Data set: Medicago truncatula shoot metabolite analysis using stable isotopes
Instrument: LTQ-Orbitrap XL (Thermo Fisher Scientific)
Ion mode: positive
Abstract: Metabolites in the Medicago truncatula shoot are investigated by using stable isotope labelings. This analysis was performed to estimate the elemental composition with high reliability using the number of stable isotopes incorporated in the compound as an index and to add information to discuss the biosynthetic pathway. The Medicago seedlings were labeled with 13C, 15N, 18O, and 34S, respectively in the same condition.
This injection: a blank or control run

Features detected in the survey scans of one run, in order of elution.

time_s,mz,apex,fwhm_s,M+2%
3405,559.434,1.5e4,57,-
3405,787.607,1.4e4,8,-
3405,673.306,1.3e4,19,-
3405,390.249,1.2e4,15,-
3405,509.273,1.1e4,11,-
3407,336.327,3.1e4,13,-
3407,928.267,2.3e4,34,-
3407,735.539,2.2e4,201,-
3407,456.229,2.1e4,212,-
3407,1074.290,2.0e4,54,-
3407,605.315,1.7e4,137,-
3407,566.318,1.3e4,39,-
3407,599.341,1.3e4,21,-
3407,1446.403,1.3e4,15,-
3407,381.152,1.2e4,13,-
3409,518.266,1.6e4,21,-
3409,467.190,1.4e4,13,-
3409,679.550,1.3e4,11,-
3411,511.216,1.7e4,28,-
3411,413.215,1.6e4,32,-
3411,751.534,1.6e4,52,-
3411,593.945,1.5e4,13,-
3411,474.240,1.4e4,25,-
